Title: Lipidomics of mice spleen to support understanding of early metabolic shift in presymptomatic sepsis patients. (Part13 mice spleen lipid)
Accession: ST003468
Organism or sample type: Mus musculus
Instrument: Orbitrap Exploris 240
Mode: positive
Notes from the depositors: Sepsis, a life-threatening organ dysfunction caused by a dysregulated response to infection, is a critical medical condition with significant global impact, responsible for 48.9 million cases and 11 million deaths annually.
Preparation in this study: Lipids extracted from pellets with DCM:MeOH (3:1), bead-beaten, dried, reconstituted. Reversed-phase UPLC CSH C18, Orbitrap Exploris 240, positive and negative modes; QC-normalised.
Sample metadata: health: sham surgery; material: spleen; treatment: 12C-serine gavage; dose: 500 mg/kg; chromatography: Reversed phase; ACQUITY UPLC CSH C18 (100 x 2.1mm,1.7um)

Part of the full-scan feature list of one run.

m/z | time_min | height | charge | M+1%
822.482 | 4.51 | 4.8e6 | 1 | 53
751.619 | 4.55 | 2.5e6 | 1 | 46
376.313 | 4.55 | 2.2e6 | 2 | 52
612.163 | 4.56 | 4.3e7 | 1 | 57
595.137 | 4.56 | 2.3e6 | 1 | 56
554.442 | 4.60 | 4.2e6 | 1 | 33
552.197 | 4.72 | 4.8e6 | 1 | 50
355.070 | 4.75 | 5.2e6 | - | -
781.187 | 4.75 | 4.7e6 | 1 | 68
445.120 | 4.75 | 3.2e6 | 1 | 47
777.160 | 4.75 | 2.8e6 | - | -
790.248 | 4.75 | 2.3e6 | 1 | 79
776.232 | 4.76 | 9.9e8 | 1 | 74
202.078 | 4.76 | 2.2e7 | 1 | 10
832.295 | 4.76 | 1.8e7 | - | -
833.295 | 4.76 | 1.6e7 | 1 | 64
741.195 | 4.76 | 1.2e7 | 1 | 71
797.161 | 4.76 | 1.1e7 | 1 | 79
818.281 | 4.76 | 9.8e6 | - | -
819.283 | 4.76 | 8.3e6 | 1 | 72
777.138 | 4.76 | 4.7e6 | 1 | 76
203.086 | 4.76 | 3.9e6 | - | -
299.062 | 4.76 | 3.3e6 | - | -
803.245 | 4.76 | 2.4e6 | - | -
804.264 | 4.77 | 4.0e7 | 1 | 72
371.101 | 4.77 | 4.0e6 | 1 | 34
726.530 | 4.81 | 1.3e7 | 1 | 49
670.468 | 4.81 | 1.1e7 | 1 | 49
762.180 | 4.92 | 2.5e7 | 1 | 71
568.457 | 5.02 | 8.5e6 | 1 | 36
686.182 | 5.26 | 2.3e6 | 1 | 65
762.180 | 5.30 | 1.9e7 | 1 | 71
790.211 | 5.30 | 6.0e6 | 1 | 74
804.226 | 5.30 | 2.3e6 | 1 | 79
854.569 | 5.39 | 3.4e6 | 1 | 53
670.242 | 5.42 | 9.6e7 | 1 | 62
698.274 | 5.42 | 4.1e6 | 1 | 63
593.158 | 5.42 | 3.0e6 | 1 | 58
754.538 | 5.54 | 2.4e6 | 1 | 47
762.180 | 5.55 | 3.9e6 | 1 | 73
830.569 | 5.73 | 6.4e6 | 1 | 51
780.554 | 5.74 | 9.1e6 | 1 | 51
686.182 | 5.75 | 2.8e7 | 1 | 63
730.538 | 5.75 | 5.1e6 | 1 | 47
742.245 | 5.75 | 3.0e6 | 1 | 69
912.197 | 5.84 | 3.9e6 | 1 | 81
626.215 | 5.88 | 2.7e7 | 1 | 61
762.180 | 5.97 | 3.9e6 | 1 | 69
756.554 | 5.98 | 1.1e7 | 1 | 46
806.569 | 6.09 | 3.4e7 | 1 | 52
702.214 | 6.09 | 3.9e6 | 1 | 59
780.554 | 6.10 | 3.7e6 | 1 | 45
788.522 | 6.11 | 2.4e6 | 1 | 49
874.179 | 6.13 | 2.8e6 | 1 | 63
878.283 | 6.14 | 3.7e7 | 1 | 77
881.282 | 6.14 | 1.3e7 | - | -
883.279 | 6.14 | 2.5e6 | 1 | 33
906.314 | 6.15 | 2.1e7 | 1 | 81
892.299 | 6.15 | 8.9e6 | 1 | 73
871.180 | 6.15 | 6.6e6 | 1 | 75
355.070 | 6.15 | 3.7e6 | 1 | 36
299.062 | 6.15 | 2.6e6 | 1 | 27
850.251 | 6.16 | 6.7e8 | 1 | 80
202.078 | 6.16 | 1.3e7 | 1 | 15
815.213 | 6.16 | 6.5e6 | 1 | 67
852.358 | 6.16 | 2.9e6 | 1 | 45
203.086 | 6.16 | 2.7e6 | - | -
852.166 | 6.16 | 2.3e6 | 1 | 47
880.282 | 6.17 | 2.4e7 | - | -
882.280 | 6.17 | 7.2e6 | - | -
626.215 | 6.26 | 3.9e6 | 1 | 55
723.143 | 6.30 | 2.8e6 | 1 | 61
702.214 | 6.32 | 2.0e7 | 1 | 63
730.245 | 6.32 | 5.8e6 | 1 | 67
685.187 | 6.32 | 5.3e6 | 1 | 64
595.137 | 6.32 | 4.2e6 | 1 | 57
744.260 | 6.32 | 2.2e6 | 1 | 69
782.569 | 6.35 | 2.7e7 | 1 | 49
754.562 | 6.35 | 9.5e6 | 1 | 54
698.499 | 6.35 | 8.4e6 | 1 | 48
836.199 | 6.35 | 3.2e6 | 1 | 71
626.216 | 6.49 | 2.2e6 | 1 | 58
723.143 | 6.54 | 7.9e6 | 1 | 64
744.260 | 6.56 | 7.8e6 | 1 | 68
202.078 | 6.56 | 3.0e6 | - | -
702.214 | 6.57 | 9.0e7 | 1 | 68
730.245 | 6.57 | 1.8e7 | 1 | 69
595.137 | 6.57 | 1.6e7 | 1 | 58
707.169 | 6.57 | 9.6e6 | 1 | 65
667.177 | 6.57 | 8.4e6 | 1 | 59
685.187 | 6.57 | 4.5e6 | - | -
686.187 | 6.57 | 3.3e6 | 1 | 67
759.588 | 6.60 | 9.0e6 | 1 | 45
764.520 | 6.60 | 4.5e6 | 1 | 54
832.585 | 6.61 | 5.6e6 | 1 | 51
570.547 | 6.61 | 3.6e6 | 1 | 40
816.590 | 6.61 | 3.2e6 | 1 | 56
742.561 | 6.61 | 2.6e6 | 1 | 36
756.554 | 6.62 | 8.2e6 | 1 | 45
369.352 | 6.62 | 3.8e6 | 1 | 31
882.601 | 6.62 | 3.1e6 | 1 | 59
794.570 | 6.62 | 2.4e6 | 1 | 49
744.554 | 6.63 | 1.2e7 | 1 | 45
790.537 | 6.63 | 3.0e6 | 1 | 47
762.506 | 6.66 | 2.3e6 | 1 | 42
766.574 | 6.69 | 4.3e6 | 1 | 48
703.575 | 6.70 | 2.4e8 | 1 | 44
725.557 | 6.73 | 7.1e6 | 1 | 41
828.551 | 6.80 | 2.3e6 | 1 | 50
806.569 | 6.81 | 5.7e7 | 1 | 50
706.538 | 6.88 | 2.9e7 | 1 | 42
738.647 | 6.99 | 6.7e6 | 1 | 46
832.585 | 7.02 | 8.3e6 | 1 | 53
836.544 | 7.05 | 1.1e7 | 1 | 49
792.590 | 7.07 | 5.4e6 | 1 | 51
858.601 | 7.08 | 3.8e6 | 1 | 54
732.554 | 7.16 | 6.1e7 | 1 | 45
744.260 | 7.17 | 7.8e7 | 1 | 69
772.292 | 7.18 | 3.3e6 | 1 | 72
536.165 | 7.22 | 1.1e7 | 1 | 48
904.591 | 7.27 | 2.4e7 | 1 | 54
887.564 | 7.27 | 5.2e6 | 1 | 56
627.535 | 7.27 | 3.3e6 | 1 | 44
754.536 | 7.28 | 2.4e6 | 1 | 46
734.560 | 7.29 | 7.4e6 | 1 | 22
202.078 | 7.30 | 6.1e6 | 1 | 10
858.600 | 7.30 | 3.8e6 | 1 | 67
782.569 | 7.31 | 6.5e8 | 1 | 49
764.522 | 7.31 | 2.9e7 | 1 | 49
804.551 | 7.31 | 2.6e7 | 1 | 48
820.525 | 7.31 | 6.8e6 | 1 | 55
748.527 | 7.38 | 3.4e6 | 1 | 51
768.591 | 7.38 | 2.2e6 | 1 | 46
760.201 | 7.51 | 1.5e7 | 1 | 69
894.277 | 7.51 | 3.1e6 | 1 | 74
705.591 | 7.52 | 6.3e6 | 1 | 45
880.262 | 7.52 | 6.2e6 | 1 | 82
908.293 | 7.52 | 4.2e6 | 1 | 84
817.193 | 7.52 | 2.2e6 | 1 | 77
852.230 | 7.53 | 1.7e7 | 1 | 77
790.538 | 7.53 | 1.1e7 | 1 | 49
808.585 | 7.54 | 1.2e8 | 1 | 50
812.544 | 7.54 | 1.7e7 | 1 | 49
830.567 | 7.54 | 5.0e6 | 1 | 55
700.573 | 7.55 | 2.7e6 | 1 | 47
722.554 | 7.56 | 2.3e6 | 1 | 41
796.525 | 7.61 | 4.9e6 | 1 | 58
758.569 | 7.62 | 4.8e8 | 1 | 46
780.551 | 7.62 | 2.1e7 | 1 | 47
202.078 | 7.62 | 4.7e6 | 1 | 10
790.576 | 7.62 | 3.6e6 | 1 | 46
804.264 | 7.64 | 9.2e6 | 1 | 75
838.559 | 7.64 | 4.4e6 | 1 | 53
776.232 | 7.66 | 2.0e7 | 1 | 74
741.195 | 7.66 | 1.3e7 | 1 | 65
669.155 | 7.66 | 2.3e6 | 1 | 65
818.279 | 7.68 | 2.5e6 | 1 | 67
700.234 | 7.82 | 2.7e7 | 1 | 67
788.544 | 7.84 | 4.5e6 | 1 | 48
784.585 | 7.86 | 8.2e7 | 1 | 50
834.601 | 7.87 | 1.8e7 | 1 | 53
740.522 | 7.88 | 2.8e7 | 1 | 48
806.567 | 7.88 | 4.3e6 | 1 | 49
720.554 | 7.95 | 1.3e7 | 1 | 47
792.591 | 8.01 | 7.1e6 | 1 | 52
889.231 | 8.02 | 2.3e6 | - | -
953.302 | 8.03 | 1.9e7 | 1 | 91
980.333 | 8.03 | 1.7e7 | 1 | 89
355.070 | 8.03 | 2.3e6 | 1 | 27
924.270 | 8.04 | 4.6e8 | 1 | 88
966.317 | 8.04 | 7.3e6 | 1 | 84
850.251 | 8.04 | 6.1e6 | - | -
945.199 | 8.05 | 3.6e6 | 1 | 84
925.393 | 8.05 | 2.8e6 | 1 | 92
743.175 | 8.05 | 2.5e6 | - | -
925.173 | 8.05 | 2.3e6 | 1 | 93
952.301 | 8.06 | 2.0e7 | - | -
202.078 | 8.06 | 7.3e6 | 1 | 11
851.252 | 8.08 | 5.1e6 | - | -
766.538 | 8.11 | 1.7e7 | 1 | 45
753.613 | 8.15 | 7.0e7 | 1 | 45
909.294 | 8.15 | 5.9e6 | - | -
855.229 | 8.15 | 4.7e6 | 1 | 51
752.607 | 8.15 | 4.6e6 | - | -
911.292 | 8.15 | 2.6e6 | - | -
775.595 | 8.15 | 2.4e6 | 1 | 38
852.230 | 8.16 | 1.3e7 | 1 | 80
880.262 | 8.17 | 1.1e7 | 1 | 83
894.278 | 8.17 | 3.4e6 | 1 | 82
818.606 | 8.19 | 1.1e7 | 1 | 51
908.293 | 8.19 | 7.3e6 | - | -
910.293 | 8.19 | 4.9e6 | - | -
857.185 | 8.19 | 2.5e6 | - | -
810.601 | 8.20 | 1.2e7 | 1 | 50
716.523 | 8.22 | 9.0e6 | 1 | 44
784.585 | 8.23 | 3.3e7 | 1 | 48
746.570 | 8.23 | 4.6e6 | 1 | 52
766.575 | 8.25 | 1.1e7 | 1 | 51
748.528 | 8.28 | 3.4e7 | 1 | 48
776.232 | 8.28 | 2.9e6 | 1 | 70
